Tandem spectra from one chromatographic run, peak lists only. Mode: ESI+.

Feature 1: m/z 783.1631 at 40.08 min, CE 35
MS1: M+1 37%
536.150 : 100%;
535.175 : 40%;
287.102 : 21%;
288.126 : 15%;
518.188 : 9%;
766.154 : 7%;
537.266 : 7%;
578.219 : 6%;
329.174 : 5%;
330.246 : 4%;
560.208 : 3%;
517.157 : 3%;
748.282 : 3%;
577.144 : 2%

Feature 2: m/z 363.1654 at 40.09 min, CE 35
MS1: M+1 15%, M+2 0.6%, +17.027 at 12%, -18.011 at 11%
346.199 : 100%;
183.896 : 15%;
183.073 : 15%;
200.846 : 11%;
345.110 : 11%;
328.338 : 6%;
201.984 : 5%;
320.100 : 3%;
354.975 : 2%

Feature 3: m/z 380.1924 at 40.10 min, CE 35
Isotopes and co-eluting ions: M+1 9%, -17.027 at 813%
362.262 : 100%;
363.154 : 47%;
336.375 : 20%;
313.960 : 17%;
200.867 : 14%;
273.255 : 12%;
135.970 : 10%;
173.045 : 9%;
314.728 : 8%;
350.091 : 8%;
274.330 : 7%;
352.235 : 7%;
317.212 : 6%;
371.163 : 6%;
297.154 : 6%;
369.120 : 5%;
209.037 : 5%;
353.174 : 5%

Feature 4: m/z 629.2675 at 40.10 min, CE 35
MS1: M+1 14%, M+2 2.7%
453.018 : 100%;
611.216 : 85%;
435.215 : 59%;
483.012 : 54%;
593.203 : 21%;
307.013 : 21%;
465.162 : 20%;
610.409 : 20%;
467.358 : 17%;
509.061 : 15%;
417.259 : 14%;
304.967 : 11%;
316.127 : 10%;
486.338 : 9%;
447.236 : 9%;
537.116 : 9%;
584.617 : 9%;
592.120 : 9%

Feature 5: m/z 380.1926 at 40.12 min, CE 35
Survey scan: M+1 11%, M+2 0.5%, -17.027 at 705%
362.293 : 100%;
363.113 : 82%;
172.905 : 18%;
335.330 : 14%;
317.195 : 11%;
370.814 : 10%;
350.754 : 8%;
344.199 : 7%;
166.042 : 6%;
277.197 : 6%;
338.705 : 6%;
260.080 : 6%;
261.229 : 6%;
295.303 : 6%;
307.208 : 6%;
298.147 : 6%;
187.168 : 5%;
294.034 : 5%

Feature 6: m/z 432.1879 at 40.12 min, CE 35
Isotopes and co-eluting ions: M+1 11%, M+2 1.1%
367.377 : 100%;
413.379 : 34%;
414.348 : 17%;
422.751 : 10%;
388.253 : 10%;
394.353 : 8%;
361.030 : 7%;
395.848 : 7%;
378.959 : 7%;
410.069 : 7%;
308.187 : 5%;
385.408 : 4%;
179.166 : 4%;
358.170 : 4%;
278.836 : 3%;
417.789 : 3%;
341.111 : 3%;
249.038 : 3%

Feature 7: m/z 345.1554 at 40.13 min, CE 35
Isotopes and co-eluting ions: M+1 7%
327.196 : 100%;
165.005 : 46%;
182.935 : 40%;
136.983 : 17%;
109.006 : 6%;
155.031 : 6%;
309.208 : 6%;
205.126 : 5%;
301.263 : 4%;
200.923 : 4%;
299.082 : 4%;
127.003 : 2%;
291.123 : 2%

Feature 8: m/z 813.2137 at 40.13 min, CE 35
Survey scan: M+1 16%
681.202 : 100%;
433.218 : 91%;
271.125 : 69%;
595.122 : 13%;
727.216 : 12%;
519.253 : 8%;
651.330 : 8%;
637.271 : 7%;
565.246 : 6%;
663.225 : 3%

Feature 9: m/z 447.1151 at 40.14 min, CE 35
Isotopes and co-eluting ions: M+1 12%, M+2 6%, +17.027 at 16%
403.213 : 100%;
401.740 : 49%;
429.287 : 46%;
341.407 : 44%;
352.365 : 43%;
386.230 : 38%;
348.314 : 30%;
415.234 : 27%;
239.062 : 26%;
437.259 : 24%;
368.420 : 24%;
283.309 : 22%;
312.073 : 21%;
339.149 : 21%;
406.029 : 21%;
203.061 : 21%;
265.966 : 21%;
421.937 : 20%

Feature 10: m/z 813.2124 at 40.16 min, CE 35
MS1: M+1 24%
681.298 : 100%;
433.233 : 89%;
271.171 : 66%;
595.201 : 11%;
727.234 : 11%;
519.227 : 10%;
651.271 : 8%;
637.162 : 8%;
565.178 : 4%;
663.293 : 3%;
795.308 : 3%;
769.307 : 2%

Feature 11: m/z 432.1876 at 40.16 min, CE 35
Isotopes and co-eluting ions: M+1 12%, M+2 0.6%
367.341 : 100%;
413.434 : 27%;
423.057 : 21%;
378.883 : 15%;
278.127 : 13%;
414.386 : 12%;
179.042 : 11%;
149.036 : 9%;
361.130 : 7%;
394.369 : 7%;
396.061 : 6%;
248.982 : 6%;
387.860 : 5%;
415.250 : 4%;
358.690 : 4%;
308.046 : 4%;
284.130 : 4%;
269.077 : 3%

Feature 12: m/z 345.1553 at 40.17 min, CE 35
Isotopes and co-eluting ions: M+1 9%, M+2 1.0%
327.118 : 100%;
165.001 : 43%;
182.962 : 36%;
136.960 : 16%;
301.246 : 7%;
205.116 : 7%;
309.157 : 7%;
109.002 : 6%;
155.071 : 5%;
200.976 : 4%;
299.199 : 4%;
291.115 : 3%;
223.145 : 2%

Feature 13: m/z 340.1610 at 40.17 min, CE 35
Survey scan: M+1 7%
304.911 : 100%;
230.976 : 26%;
287.085 : 16%;
248.863 : 12%;
322.294 : 3%;
126.957 : 3%;
104.928 : 2%

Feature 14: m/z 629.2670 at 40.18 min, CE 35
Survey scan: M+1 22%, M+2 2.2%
612.182 : 100%;
583.732 : 67%;
468.424 : 32%;
436.039 : 28%;
453.705 : 26%;
594.341 : 25%;
501.979 : 24%;
484.174 : 18%;
465.125 : 18%;
466.028 : 17%;
498.348 : 16%;
454.708 : 14%;
429.978 : 14%;
425.098 : 13%;
567.270 : 13%;
617.417 : 12%;
571.660 : 11%;
446.940 : 10%

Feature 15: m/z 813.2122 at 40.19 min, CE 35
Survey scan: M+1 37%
681.189 : 100%;
433.244 : 89%;
271.084 : 68%;
595.175 : 13%;
727.266 : 12%;
519.226 : 10%;
651.190 : 8%;
637.221 : 7%;
565.220 : 5%;
663.274 : 3%;
769.321 : 2%

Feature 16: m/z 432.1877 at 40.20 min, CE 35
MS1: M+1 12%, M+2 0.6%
414.369 : 100%;
413.251 : 86%;
422.921 : 79%;
378.661 : 78%;
361.111 : 75%;
394.430 : 58%;
349.293 : 29%;
415.321 : 25%;
358.901 : 24%;
400.269 : 22%;
308.090 : 21%;
388.268 : 20%;
284.214 : 19%;
149.100 : 14%;
311.108 : 12%;
131.003 : 12%;
386.656 : 12%;
387.397 : 11%

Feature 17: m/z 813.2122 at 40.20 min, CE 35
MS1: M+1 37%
681.161 : 100%;
433.200 : 90%;
271.080 : 62%;
682.272 : 15%;
727.144 : 15%;
595.140 : 10%;
651.207 : 9%;
434.252 : 8%;
519.269 : 8%;
637.169 : 8%;
565.207 : 7%;
272.199 : 5%;
795.236 : 4%;
769.216 : 3%;
663.179 : 3%;
728.254 : 2%

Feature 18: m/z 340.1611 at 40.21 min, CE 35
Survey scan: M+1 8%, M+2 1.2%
304.871 : 100%;
230.992 : 26%;
287.105 : 18%;
249.038 : 11%;
104.943 : 3%;
126.969 : 3%

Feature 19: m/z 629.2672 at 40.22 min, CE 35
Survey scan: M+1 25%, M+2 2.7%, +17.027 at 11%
612.223 : 100%;
584.002 : 77%;
483.964 : 65%;
468.224 : 48%;
586.424 : 41%;
454.159 : 34%;
436.046 : 31%;
335.684 : 27%;
594.363 : 26%;
289.879 : 24%;
271.139 : 19%;
417.374 : 18%;
424.340 : 17%;
602.608 : 17%;
432.233 : 16%;
438.256 : 15%;
474.553 : 15%;
570.617 : 15%

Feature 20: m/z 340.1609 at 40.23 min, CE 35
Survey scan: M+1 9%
304.928 : 100%;
230.917 : 33%;
287.079 : 21%;
304.305 : 14%;
249.116 : 10%;
104.949 : 4%;
126.962 : 3%;
207.136 : 2%

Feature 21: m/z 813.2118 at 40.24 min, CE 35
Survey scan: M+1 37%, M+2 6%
681.175 : 100%;
433.168 : 86%;
271.135 : 63%;
727.109 : 13%;
682.181 : 13%;
565.204 : 11%;
595.162 : 11%;
519.169 : 9%;
637.263 : 9%;
651.182 : 8%;
434.193 : 8%;
272.188 : 4%;
795.178 : 3%;
769.183 : 3%;
663.268 : 3%

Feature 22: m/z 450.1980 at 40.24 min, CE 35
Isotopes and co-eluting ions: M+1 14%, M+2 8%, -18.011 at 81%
432.396 : 100%;
300.901 : 82%;
270.824 : 69%;
163.011 : 52%;
180.989 : 50%;
258.838 : 38%;
295.290 : 29%;
253.100 : 29%;
247.032 : 23%;
431.773 : 23%;
138.943 : 22%;
217.072 : 20%;
205.005 : 15%;
433.371 : 14%;
229.139 : 13%;
144.952 : 11%;
135.165 : 9%;
414.430 : 9%

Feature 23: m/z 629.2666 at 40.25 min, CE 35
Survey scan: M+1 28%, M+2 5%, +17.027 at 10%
612.320 : 100%;
583.961 : 57%;
539.187 : 29%;
423.107 : 27%;
579.722 : 26%;
454.052 : 25%;
436.399 : 24%;
409.074 : 23%;
308.356 : 22%;
589.068 : 22%;
363.205 : 20%;
555.785 : 20%;
586.524 : 18%;
484.046 : 18%;
498.330 : 17%;
434.837 : 16%;
453.427 : 15%;
584.771 : 15%

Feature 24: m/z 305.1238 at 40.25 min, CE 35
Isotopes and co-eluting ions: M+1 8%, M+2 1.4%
287.120 : 100%;
221.116 : 31%;
202.927 : 30%;
259.086 : 29%;
277.271 : 17%;
269.292 : 14%;
263.262 : 14%;
220.045 : 10%;
287.813 : 9%;
189.219 : 8%;
247.237 : 5%;
183.090 : 5%;
110.854 : 5%;
138.926 : 5%;
210.763 : 5%;
214.141 : 5%;
209.070 : 4%;
290.275 : 4%

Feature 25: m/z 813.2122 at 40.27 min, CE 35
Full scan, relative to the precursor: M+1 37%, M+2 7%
681.186 : 100%;
433.162 : 84%;
271.111 : 61%;
565.186 : 22%;
727.117 : 14%;
682.277 : 13%;
595.170 : 10%;
519.204 : 9%;
434.288 : 7%;
651.166 : 7%;
637.153 : 7%;
795.175 : 4%;
272.176 : 4%;
663.295 : 4%;
769.213 : 3%;
317.246 : 3%

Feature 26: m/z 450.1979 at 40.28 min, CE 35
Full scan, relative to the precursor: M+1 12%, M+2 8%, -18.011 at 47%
300.911 : 100%;
432.517 : 84%;
294.947 : 60%;
163.044 : 56%;
270.968 : 52%;
180.975 : 49%;
205.057 : 32%;
139.064 : 29%;
217.018 : 24%;
234.902 : 23%;
247.090 : 18%;
265.068 : 16%;
253.065 : 15%;
135.085 : 13%;
259.063 : 13%;
431.680 : 12%;
288.245 : 9%;
318.275 : 9%

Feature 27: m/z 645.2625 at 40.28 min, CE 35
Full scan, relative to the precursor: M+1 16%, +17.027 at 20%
627.325 : 100%;
559.150 : 99%;
601.237 : 62%;
585.032 : 30%;
570.632 : 25%;
469.361 : 24%;
448.922 : 24%;
429.067 : 18%;
622.509 : 18%;
464.227 : 15%;
464.962 : 14%;
265.121 : 13%;
485.166 : 13%;
596.592 : 13%;
613.346 : 12%;
501.221 : 12%;
556.407 : 12%;
438.110 : 11%

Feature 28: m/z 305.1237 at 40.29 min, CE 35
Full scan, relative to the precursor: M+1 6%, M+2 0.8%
287.296 : 100%;
220.997 : 30%;
203.051 : 18%;
243.032 : 14%;
261.315 : 9%;
217.157 : 9%;
192.182 : 8%;
269.078 : 7%;
296.893 : 7%;
175.113 : 7%;
188.981 : 6%;
263.074 : 5%;
254.107 : 5%;
237.161 : 5%;
283.164 : 4%;
295.717 : 4%;
284.937 : 4%;
159.070 : 4%

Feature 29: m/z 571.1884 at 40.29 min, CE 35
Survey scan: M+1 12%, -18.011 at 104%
553.327 : 100%;
527.475 : 97%;
450.305 : 80%;
449.070 : 75%;
552.430 : 66%;
528.453 : 45%;
409.459 : 35%;
408.346 : 28%;
395.285 : 24%;
247.065 : 23%;
323.284 : 19%;
519.737 : 19%;
535.227 : 17%;
533.000 : 16%;
424.337 : 13%;
541.615 : 13%;
260.065 : 12%;
454.994 : 11%

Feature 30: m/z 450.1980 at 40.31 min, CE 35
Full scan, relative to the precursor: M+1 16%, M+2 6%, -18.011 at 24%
301.026 : 100%;
270.921 : 100%;
432.513 : 87%;
163.045 : 69%;
181.017 : 68%;
295.006 : 55%;
258.996 : 38%;
235.074 : 35%;
205.108 : 31%;
217.108 : 30%;
139.014 : 26%;
247.069 : 17%;
252.925 : 17%;
265.109 : 12%;
283.132 : 9%;
431.314 : 9%;
222.964 : 8%;
134.978 : 8%

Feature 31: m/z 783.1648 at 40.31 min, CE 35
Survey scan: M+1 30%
535.125 : 100%;
287.100 : 48%;
517.228 : 9%;
329.150 : 6%;
577.166 : 3%;
765.242 : 3%;
449.157 : 3%;
559.256 : 2%

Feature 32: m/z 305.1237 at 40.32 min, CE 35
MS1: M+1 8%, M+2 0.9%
287.305 : 100%;
220.979 : 45%;
277.181 : 32%;
269.319 : 12%;
288.289 : 12%;
251.296 : 11%;
126.970 : 11%;
241.987 : 8%;
295.780 : 7%;
259.147 : 7%;
233.126 : 7%;
213.181 : 7%;
241.230 : 6%;
110.986 : 6%;
164.851 : 6%;
235.089 : 5%;
167.069 : 5%;
243.934 : 5%

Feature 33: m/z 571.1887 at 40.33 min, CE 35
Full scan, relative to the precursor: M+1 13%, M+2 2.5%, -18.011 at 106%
528.116 : 100%;
553.260 : 71%;
450.404 : 59%;
552.416 : 57%;
561.604 : 52%;
527.256 : 36%;
449.169 : 35%;
551.721 : 29%;
535.075 : 17%;
532.862 : 15%;
247.103 : 12%;
261.188 : 12%;
260.251 : 12%;
428.366 : 11%;
323.043 : 11%;
375.389 : 10%;
445.531 : 10%;
494.145 : 10%

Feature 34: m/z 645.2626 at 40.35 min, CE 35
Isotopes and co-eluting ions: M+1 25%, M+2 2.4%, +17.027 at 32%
627.214 : 100%;
553.070 : 52%;
626.493 : 25%;
570.904 : 24%;
483.471 : 18%;
464.437 : 16%;
379.226 : 15%;
487.342 : 13%;
610.250 : 11%;
600.479 : 11%;
609.469 : 10%;
578.932 : 9%;
498.457 : 9%;
526.550 : 9%;
580.292 : 8%;
599.210 : 8%;
397.365 : 8%;
269.300 : 8%

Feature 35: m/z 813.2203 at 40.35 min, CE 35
681.169 : 100%;
433.179 : 94%;
565.196 : 72%;
271.106 : 71%;
595.177 : 13%;
727.131 : 12%;
317.204 : 11%;
519.268 : 10%;
637.210 : 8%;
651.181 : 8%;
795.245 : 7%;
547.236 : 6%;
359.270 : 4%;
607.143 : 3%;
663.289 : 3%;
769.225 : 3%;
589.289 : 3%

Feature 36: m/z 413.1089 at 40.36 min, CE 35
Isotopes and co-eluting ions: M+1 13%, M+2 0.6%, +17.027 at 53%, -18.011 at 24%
394.225 : 100%;
369.242 : 46%;
395.395 : 39%;
205.203 : 31%;
351.414 : 11%;
308.350 : 9%;
350.244 : 9%;
385.367 : 9%;
377.151 : 9%;
359.313 : 8%;
264.180 : 8%;
376.338 : 8%;
302.845 : 8%;
367.932 : 7%;
343.140 : 7%;
231.259 : 7%;
282.290 : 7%;
241.165 : 7%

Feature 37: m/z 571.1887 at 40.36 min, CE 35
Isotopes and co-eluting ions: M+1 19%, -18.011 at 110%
553.222 : 100%;
449.431 : 97%;
527.164 : 69%;
552.282 : 44%;
528.148 : 39%;
450.333 : 37%;
524.316 : 32%;
562.218 : 31%;
246.962 : 25%;
540.330 : 21%;
409.280 : 21%;
260.013 : 19%;
374.041 : 18%;
561.461 : 17%;
373.210 : 17%;
520.326 : 16%;
563.000 : 16%;
534.895 : 16%

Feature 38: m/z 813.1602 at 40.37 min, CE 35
681.201 : 100%;
433.164 : 93%;
565.176 : 82%;
271.107 : 70%;
727.211 : 13%;
317.135 : 13%;
595.230 : 12%;
519.221 : 9%;
547.155 : 8%;
795.153 : 8%;
637.305 : 7%;
651.279 : 7%;
607.156 : 5%;
359.283 : 5%;
589.212 : 4%;
663.200 : 3%;
769.253 : 3%

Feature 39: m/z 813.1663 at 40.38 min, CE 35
565.169 : 100%;
681.199 : 85%;
433.195 : 80%;
271.137 : 59%;
317.221 : 18%;
727.189 : 12%;
595.148 : 11%;
795.240 : 11%;
547.221 : 10%;
519.193 : 8%;
651.273 : 8%;
359.240 : 6%;
637.175 : 6%;
607.171 : 6%;
589.250 : 4%;
777.277 : 3%;
663.304 : 3%;
769.130 : 3%

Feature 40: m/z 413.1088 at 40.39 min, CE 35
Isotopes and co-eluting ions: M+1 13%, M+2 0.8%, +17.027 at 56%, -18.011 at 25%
369.271 : 100%;
394.243 : 75%;
286.942 : 36%;
395.399 : 31%;
204.870 : 16%;
232.055 : 15%;
272.281 : 12%;
248.105 : 12%;
282.181 : 12%;
353.213 : 11%;
327.141 : 11%;
339.079 : 10%;
376.150 : 9%;
348.240 : 8%;
367.134 : 8%;
366.394 : 8%;
375.288 : 8%;
315.102 : 7%

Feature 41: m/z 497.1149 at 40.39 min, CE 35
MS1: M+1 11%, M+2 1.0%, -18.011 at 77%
452.161 : 100%;
479.081 : 87%;
288.248 : 56%;
453.268 : 33%;
461.194 : 21%;
478.417 : 19%;
270.170 : 18%;
332.163 : 18%;
252.208 : 11%;
333.182 : 9%;
423.432 : 6%;
299.140 : 6%;
271.080 : 6%;
314.225 : 6%;
460.536 : 5%;
248.910 : 4%;
395.027 : 4%;
435.340 : 4%

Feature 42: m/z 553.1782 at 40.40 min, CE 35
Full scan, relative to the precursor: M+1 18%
535.338 : 100%;
534.294 : 41%;
377.264 : 37%;
461.151 : 29%;
479.151 : 26%;
492.328 : 21%;
344.308 : 17%;
443.068 : 17%;
381.424 : 17%;
277.962 : 13%;
513.522 : 11%;
431.304 : 11%;
345.395 : 11%;
493.198 : 11%;
508.915 : 10%;
305.735 : 8%;
517.251 : 7%;
511.259 : 7%

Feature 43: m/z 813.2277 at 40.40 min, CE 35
565.163 : 100%;
681.161 : 39%;
433.196 : 34%;
271.118 : 27%;
317.215 : 15%;
795.235 : 9%;
547.163 : 8%;
359.268 : 5%;
607.204 : 5%;
727.229 : 5%;
595.271 : 4%;
651.273 : 3%;
589.258 : 3%;
637.178 : 3%;
519.284 : 3%;
479.226 : 3%;
777.196 : 2%

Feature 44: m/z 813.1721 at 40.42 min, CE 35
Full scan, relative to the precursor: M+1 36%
565.193 : 100%;
681.171 : 38%;
433.144 : 35%;
271.195 : 26%;
317.138 : 16%;
547.189 : 8%;
607.110 : 6%;
795.292 : 6%;
727.133 : 6%;
359.218 : 5%;
595.203 : 5%;
519.295 : 4%;
589.193 : 4%;
651.198 : 3%;
637.244 : 3%;
777.149 : 3%;
479.214 : 3%

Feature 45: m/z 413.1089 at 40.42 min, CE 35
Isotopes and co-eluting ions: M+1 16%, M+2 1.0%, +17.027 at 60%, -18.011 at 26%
394.198 : 100%;
395.284 : 74%;
369.328 : 37%;
368.415 : 25%;
301.313 : 18%;
315.283 : 15%;
367.347 : 13%;
251.087 : 12%;
287.123 : 12%;
249.266 : 11%;
242.868 : 11%;
357.758 : 9%;
164.087 : 9%;
204.965 : 8%;
233.184 : 8%;
203.237 : 8%;
333.792 : 8%;
311.245 : 7%

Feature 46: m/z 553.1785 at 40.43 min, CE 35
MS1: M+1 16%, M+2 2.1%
535.197 : 100%;
377.168 : 45%;
523.099 : 37%;
492.244 : 36%;
534.063 : 20%;
517.209 : 20%;
345.338 : 18%;
381.210 : 15%;
544.274 : 12%;
509.351 : 11%;
491.202 : 11%;
499.387 : 11%;
540.931 : 10%;
430.407 : 10%;
515.364 : 9%;
338.993 : 9%;
344.386 : 8%;
241.057 : 8%

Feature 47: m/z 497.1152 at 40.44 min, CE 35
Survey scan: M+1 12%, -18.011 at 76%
452.194 : 100%;
479.063 : 77%;
288.148 : 53%;
453.337 : 51%;
332.187 : 42%;
270.186 : 29%;
333.264 : 16%;
289.218 : 16%;
478.363 : 13%;
314.176 : 10%;
252.237 : 9%;
460.825 : 9%;
253.143 : 5%;
431.371 : 5%;
235.244 : 4%;
432.345 : 4%;
316.215 : 4%;
315.130 : 4%

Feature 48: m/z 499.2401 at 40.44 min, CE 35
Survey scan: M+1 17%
412.410 : 100%;
331.192 : 89%;
481.231 : 76%;
332.200 : 75%;
160.861 : 29%;
482.219 : 25%;
338.908 : 23%;
455.410 : 19%;
320.830 : 18%;
323.126 : 18%;
433.826 : 16%;
313.242 : 11%;
379.389 : 11%;
424.660 : 9%;
334.120 : 9%;
337.415 : 8%;
235.036 : 8%;
292.349 : 8%

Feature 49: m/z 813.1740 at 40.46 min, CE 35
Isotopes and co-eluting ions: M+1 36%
565.161 : 100%;
681.203 : 18%;
317.221 : 16%;
433.204 : 16%;
271.137 : 12%;
547.261 : 9%;
795.106 : 6%;
359.188 : 6%;
607.156 : 6%;
589.275 : 4%;
727.302 : 3%;
479.171 : 2%;
651.303 : 2%;
519.270 : 2%

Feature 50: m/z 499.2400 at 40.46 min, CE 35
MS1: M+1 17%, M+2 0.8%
331.236 : 100%;
160.896 : 85%;
481.371 : 78%;
412.285 : 63%;
332.249 : 47%;
339.091 : 41%;
320.920 : 39%;
322.955 : 21%;
480.244 : 17%;
301.094 : 13%;
143.176 : 12%;
454.280 : 11%;
337.296 : 11%;
449.921 : 11%;
162.909 : 10%;
319.001 : 10%;
320.142 : 9%;
455.329 : 9%

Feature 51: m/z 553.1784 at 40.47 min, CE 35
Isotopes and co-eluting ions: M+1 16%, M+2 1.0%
535.287 : 100%;
377.319 : 74%;
523.214 : 54%;
534.395 : 38%;
544.022 : 36%;
381.146 : 32%;
461.046 : 31%;
345.406 : 26%;
391.249 : 25%;
443.234 : 21%;
517.331 : 20%;
508.255 : 18%;
478.432 : 16%;
536.277 : 14%;
479.360 : 13%;
376.437 : 13%;
335.197 : 11%;
493.353 : 11%

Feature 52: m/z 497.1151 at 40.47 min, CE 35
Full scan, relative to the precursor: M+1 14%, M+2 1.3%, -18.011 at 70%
452.218 : 100%;
288.148 : 54%;
453.215 : 51%;
332.165 : 35%;
270.229 : 32%;
478.855 : 30%;
289.105 : 14%;
252.224 : 9%;
314.139 : 9%;
333.173 : 8%;
271.209 : 7%;
461.191 : 6%;
234.150 : 5%;
479.763 : 3%;
186.080 : 2%;
316.359 : 2%

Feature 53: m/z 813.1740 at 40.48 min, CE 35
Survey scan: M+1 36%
565.178 : 100%;
317.145 : 14%;
681.198 : 11%;
433.183 : 9%;
547.174 : 8%;
795.166 : 7%;
607.096 : 6%;
271.153 : 6%;
359.159 : 5%;
589.230 : 3%;
777.215 : 2%

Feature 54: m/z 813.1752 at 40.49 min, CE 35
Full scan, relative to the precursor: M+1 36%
565.126 : 100%;
317.177 : 18%;
681.247 : 10%;
433.242 : 9%;
547.196 : 8%;
795.064 : 8%;
271.159 : 7%;
359.214 : 7%;
607.197 : 5%;
589.280 : 4%;
479.207 : 3%;
727.141 : 3%;
777.202 : 2%

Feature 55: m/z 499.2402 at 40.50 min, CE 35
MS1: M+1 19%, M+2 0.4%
331.220 : 100%;
160.902 : 99%;
412.301 : 94%;
338.953 : 79%;
321.089 : 78%;
481.317 : 70%;
323.062 : 46%;
332.198 : 46%;
337.017 : 36%;
143.007 : 33%;
455.405 : 30%;
213.054 : 24%;
454.196 : 22%;
413.322 : 20%;
453.165 : 19%;
301.152 : 17%;
314.183 : 15%;
480.692 : 15%

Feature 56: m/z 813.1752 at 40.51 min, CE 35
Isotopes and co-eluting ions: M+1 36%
565.162 : 100%;
317.209 : 15%;
681.170 : 8%;
547.227 : 8%;
795.139 : 7%;
433.154 : 7%;
607.123 : 6%;
359.274 : 5%;
271.070 : 5%;
589.198 : 3%;
777.271 : 2%

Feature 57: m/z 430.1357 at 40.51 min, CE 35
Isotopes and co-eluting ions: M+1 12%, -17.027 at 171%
395.079 : 100%;
413.029 : 62%;
411.366 : 44%;
412.269 : 34%;
385.230 : 24%;
367.335 : 23%;
267.036 : 21%;
377.096 : 12%;
393.467 : 9%;
289.209 : 7%;
369.407 : 7%;
399.310 : 6%;
381.221 : 5%;
390.121 : 5%;
400.206 : 4%;
368.110 : 4%;
161.038 : 4%;
218.167 : 3%

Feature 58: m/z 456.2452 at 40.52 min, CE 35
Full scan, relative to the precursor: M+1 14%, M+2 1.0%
144.983 : 100%;
438.537 : 30%;
306.185 : 19%;
412.351 : 8%;
306.881 : 8%;
441.297 : 2%;
394.905 : 2%

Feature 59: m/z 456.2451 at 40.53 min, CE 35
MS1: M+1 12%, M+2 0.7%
144.998 : 100%;
438.738 : 29%;
306.794 : 20%;
438.107 : 13%;
305.697 : 10%;
276.251 : 9%;
412.286 : 8%;
276.942 : 7%;
411.198 : 4%;
190.005 : 2%;
295.156 : 2%

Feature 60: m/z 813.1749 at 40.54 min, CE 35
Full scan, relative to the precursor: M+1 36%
565.172 : 100%;
317.128 : 16%;
547.276 : 7%;
795.109 : 6%;
681.221 : 6%;
607.219 : 5%;
433.174 : 5%;
359.205 : 5%;
589.195 : 4%;
271.122 : 3%

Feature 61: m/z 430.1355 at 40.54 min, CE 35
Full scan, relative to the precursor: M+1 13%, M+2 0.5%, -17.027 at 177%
395.086 : 100%;
412.679 : 78%;
411.336 : 62%;
385.320 : 44%;
377.302 : 17%;
341.138 : 14%;
393.866 : 12%;
307.302 : 11%;
367.323 : 9%;
267.235 : 8%;
344.297 : 6%;
371.042 : 5%;
368.404 : 5%;
347.239 : 4%;
420.417 : 4%;
357.349 : 4%;
384.099 : 4%;
297.145 : 4%

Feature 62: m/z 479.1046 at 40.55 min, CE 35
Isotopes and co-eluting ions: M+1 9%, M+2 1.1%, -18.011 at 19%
461.260 : 100%;
317.003 : 30%;
443.213 : 12%;
470.229 : 4%;
421.367 : 4%;
434.313 : 4%;
346.675 : 3%;
349.170 : 3%;
254.178 : 3%;
319.131 : 2%;
462.148 : 2%;
178.869 : 2%;
449.440 : 2%;
291.299 : 2%;
414.189 : 2%;
432.325 : 2%

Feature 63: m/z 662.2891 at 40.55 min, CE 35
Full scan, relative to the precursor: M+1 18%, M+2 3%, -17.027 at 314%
644.285 : 100%;
646.842 : 15%;
377.039 : 14%;
652.733 : 13%;
618.420 : 12%;
462.899 : 11%;
515.283 : 11%;
630.568 : 9%;
500.376 : 9%;
308.143 : 9%;
481.337 : 8%;
265.315 : 8%;
568.354 : 8%;
551.704 : 8%;
378.370 : 8%;
484.131 : 7%;
617.414 : 7%;
501.261 : 7%

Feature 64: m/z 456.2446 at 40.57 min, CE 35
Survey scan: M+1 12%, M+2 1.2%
144.989 : 100%;
438.827 : 21%;
438.206 : 18%;
306.165 : 18%;
306.926 : 13%;
412.253 : 10%;
295.349 : 3%

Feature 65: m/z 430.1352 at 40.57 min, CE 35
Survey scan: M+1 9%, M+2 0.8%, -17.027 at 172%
395.101 : 100%;
411.434 : 46%;
393.445 : 11%;
371.379 : 10%;
327.124 : 9%;
413.292 : 8%;
289.179 : 7%;
301.248 : 6%;
386.231 : 6%;
366.293 : 5%;
377.422 : 5%;
385.376 : 5%;
217.235 : 4%;
407.290 : 4%;
229.292 : 4%;
279.116 : 3%;
266.814 : 3%;
247.181 : 3%

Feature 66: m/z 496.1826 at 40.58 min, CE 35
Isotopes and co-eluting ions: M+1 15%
452.186 : 100%;
288.142 : 54%;
332.152 : 32%;
270.135 : 30%;
252.179 : 10%;
314.232 : 8%;
234.183 : 5%;
478.296 : 3%

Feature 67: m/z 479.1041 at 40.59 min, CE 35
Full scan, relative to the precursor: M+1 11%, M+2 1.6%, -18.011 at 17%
461.148 : 100%;
317.321 : 31%;
434.297 : 13%;
443.316 : 10%;
435.348 : 4%;
339.040 : 4%;
396.456 : 4%;
281.253 : 4%;
298.308 : 3%;
363.059 : 3%;
425.063 : 3%;
387.275 : 3%;
336.224 : 3%;
417.484 : 3%;
172.892 : 3%;
275.232 : 2%;
217.076 : 2%;
149.122 : 2%

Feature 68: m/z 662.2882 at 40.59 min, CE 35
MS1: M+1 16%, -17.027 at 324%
644.403 : 100%;
616.835 : 43%;
378.431 : 38%;
643.464 : 32%;
396.282 : 21%;
342.202 : 20%;
461.156 : 19%;
626.235 : 18%;
646.382 : 17%;
511.076 : 16%;
482.459 : 15%;
576.594 : 15%;
455.855 : 14%;
618.605 : 14%;
447.544 : 13%;
572.484 : 12%;
532.127 : 12%;
495.424 : 11%

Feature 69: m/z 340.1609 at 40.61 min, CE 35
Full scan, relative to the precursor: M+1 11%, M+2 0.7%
304.883 : 100%;
207.080 : 52%;
230.961 : 30%;
287.044 : 18%;
249.108 : 11%;
104.903 : 4%;
126.927 : 3%

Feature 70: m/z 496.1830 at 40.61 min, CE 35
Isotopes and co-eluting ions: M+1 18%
452.172 : 100%;
288.149 : 52%;
270.182 : 30%;
332.160 : 30%;
252.178 : 11%;
314.160 : 8%;
234.140 : 5%;
478.273 : 2%

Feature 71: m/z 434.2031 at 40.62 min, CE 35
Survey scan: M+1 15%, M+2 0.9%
295.045 : 100%;
285.041 : 68%;
255.047 : 64%;
258.889 : 47%;
189.081 : 21%;
201.027 : 18%;
415.318 : 14%;
218.941 : 13%;
133.018 : 12%;
425.445 : 10%;
241.109 : 8%;
171.042 : 7%;
206.997 : 7%;
203.097 : 7%;
415.956 : 6%;
294.343 : 6%;
406.169 : 5%;
292.869 : 5%

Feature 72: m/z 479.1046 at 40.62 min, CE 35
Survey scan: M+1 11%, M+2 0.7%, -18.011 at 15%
461.267 : 100%;
317.167 : 97%;
347.331 : 88%;
460.380 : 35%;
450.359 : 33%;
434.352 : 19%;
443.408 : 18%;
412.307 : 16%;
432.332 : 15%;
271.126 : 12%;
299.148 : 9%;
331.293 : 8%;
207.068 : 8%;
346.358 : 7%;
310.172 : 6%;
319.253 : 6%;
431.032 : 6%;
327.136 : 6%

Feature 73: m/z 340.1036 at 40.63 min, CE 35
304.908 : 100%;
207.052 : 60%;
230.917 : 29%;
287.057 : 18%;
249.095 : 11%;
126.989 : 3%

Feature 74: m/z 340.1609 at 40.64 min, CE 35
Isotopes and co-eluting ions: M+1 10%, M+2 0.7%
304.852 : 100%;
207.043 : 65%;
230.920 : 28%;
287.092 : 17%;
249.105 : 10%;
126.964 : 4%;
104.917 : 3%

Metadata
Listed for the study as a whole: Petroselinum crispum, blank sample
Mass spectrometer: LTQ-FT (Thermo Fisher Scientific)
Run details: organism: Petroselinum crispum; treatment: cultivation shelf grown; cultivar: Paramount; tissue: shoot
Dataset: LC-MS analysis of parsley
Repository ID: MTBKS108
